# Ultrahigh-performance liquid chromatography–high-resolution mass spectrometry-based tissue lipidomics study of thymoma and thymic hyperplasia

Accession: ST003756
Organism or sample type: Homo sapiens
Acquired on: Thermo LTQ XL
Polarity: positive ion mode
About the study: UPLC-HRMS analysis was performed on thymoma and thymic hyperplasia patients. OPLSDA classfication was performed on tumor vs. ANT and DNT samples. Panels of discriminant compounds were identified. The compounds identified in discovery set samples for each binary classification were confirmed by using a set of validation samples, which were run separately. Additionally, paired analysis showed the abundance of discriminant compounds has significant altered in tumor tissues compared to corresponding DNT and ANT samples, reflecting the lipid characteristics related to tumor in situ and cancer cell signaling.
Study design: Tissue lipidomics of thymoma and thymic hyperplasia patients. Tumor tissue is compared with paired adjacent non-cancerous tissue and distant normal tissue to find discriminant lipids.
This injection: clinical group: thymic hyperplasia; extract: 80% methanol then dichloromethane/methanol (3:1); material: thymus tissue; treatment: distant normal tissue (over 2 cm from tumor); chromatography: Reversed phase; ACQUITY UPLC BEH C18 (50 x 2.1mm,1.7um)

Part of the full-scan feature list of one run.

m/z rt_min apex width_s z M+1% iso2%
851.751 17.05 1.4e4 9 - - -
920.825 17.05 1.4e4 16 - - -
919.849 17.05 1.1e4 20 - - -
604.507 17.05 9.2e3 8 - - -
944.857 17.05 8.5e3 7 1 77 -
877.105 17.05 8.3e3 5 2 72 -
172.133 17.05 7.2e3 20 - - -
393.290 17.05 7.1e3 12 - - -
161.071 17.05 6.9e3 16 - - -
919.825 17.05 6.8e3 12 - - -
614.571 17.05 5.6e3 15 - - -
265.195 17.05 5.3e3 10 - - -
876.891 17.06 3.3e4 11 1 81 -
876.869 17.06 3.3e4 8 - - -
429.504 17.06 1.4e4 9 - - -
225.707 17.06 1.4e4 10 - - -
933.786 17.06 1.2e4 17 - - -
980.862 17.06 1.0e4 12 - - -
933.851 17.06 7.1e3 6 - - -
877.569 17.06 6.4e3 5 - - -
902.781 17.08 4.8e4 9 1 61 24
850.754 17.08 2.3e4 9 1 62 -
902.739 17.08 1.5e4 7 - - -
876.689 17.08 1.5e4 9 3 106 -
921.827 17.08 1.4e4 9 - - -
966.378 17.08 1.3e4 7 - - -
659.767 17.08 1.2e4 5 - - -
832.775 17.08 9.8e3 14 - - -
385.341 17.08 9.0e3 5 - - -
932.826 17.08 7.9e3 9 - - -
200.007 17.08 6.9e3 11 - - -
225.958 17.08 6.9e3 9 - - -
947.845 17.08 6.5e3 15 - - -
858.791 17.09 2.0e4 8 1 71 -
339.336 17.09 9.4e3 23 - - -
168.123 17.09 6.1e3 6 - - -
806.723 17.09 5.7e3 7 - - -
903.782 17.11 2.0e4 6 - - -
934.789 17.11 8.9e3 14 - - -
1073.886 17.11 6.2e3 9 - - -
900.726 17.11 5.2e3 11 - - -
401.373 17.11 4.6e3 9 - - -
903.876 17.12 1.4e4 15 - - -
945.843 17.12 6.8e3 9 - - -
437.345 17.12 5.7e3 9 - - -
954.848 17.14 3.6e4 11 1 63 -
899.736 17.14 2.4e4 15 - - -
829.726 17.14 7.6e3 16 - - -
860.808 17.14 7.1e3 19 - - -
387.357 17.14 6.6e3 15 - - -
124.039 17.14 5.1e3 11 - - -
103.108 17.14 4.9e3 6 - - -
473.394 17.14 4.6e3 24 - - -
384.336 17.15 3.7e4 16 - - -
198.124 17.15 2.7e4 5 - - -
385.360 17.15 9.5e3 12 - - -
981.866 17.15 9.1e3 12 - - -
870.760 17.15 7.8e3 8 - - -
429.340 17.15 6.4e3 14 - - -
368.425 17.15 5.7e3 22 - - -
944.842 17.15 5.0e3 9 - - -
916.831 17.17 2.8e4 9 1 57 -
946.875 17.17 7.5e3 6 - - -
384.383 17.17 5.6e3 5 - - -
209.154 17.17 5.5e3 13 - - -
848.561 17.17 5.5e3 13 - - -
950.768 17.17 4.3e3 10 - - -
895.770 17.19 5.4e3 6 - - -
616.076 17.20 7.2e3 7 - - -
944.861 17.20 6.1e3 7 - - -
265.196 17.20 5.3e3 7 - - -
294.577 17.20 4.6e3 7 - - -
942.845 17.20 4.4e3 7 - - -
199.998 17.22 1.6e4 8 - - -
834.790 17.22 8.1e3 19 - - -
869.757 17.22 6.3e3 8 - - -
843.741 17.22 4.5e3 8 - - -
201.113 17.22 3.6e3 8 - - -
932.792 17.22 3.3e3 8 - - -
839.789 17.23 3.1e4 13 1 31 -
384.332 17.23 1.5e4 8 - - -
385.339 17.23 8.7e3 16 - - -
429.392 17.23 8.2e3 11 - - -
384.394 17.23 4.9e3 9 - - -
826.545 17.23 3.5e3 8 - - -
869.699 17.25 6.3e3 18 1 64 -
808.775 17.25 6.2e3 10 - - -
172.153 17.25 5.6e3 18 - - -
315.548 17.25 4.9e3 24 - - -
630.417 17.26 7.3e3 7 - - -
957.866 17.28 1.4e4 14 - - -
876.772 17.28 9.7e3 8 - - -
601.066 17.28 6.0e3 8 - - -
919.858 17.28 4.4e3 7 - - -
295.004 17.28 4.2e3 13 - - -
198.128 17.29 2.1e4 9 - - -
935.802 17.29 1.2e4 11 1 71 -
103.429 17.29 9.2e3 5 - - -
951.776 17.29 7.5e3 10 1 64 -
879.797 17.29 7.1e3 13 - - -
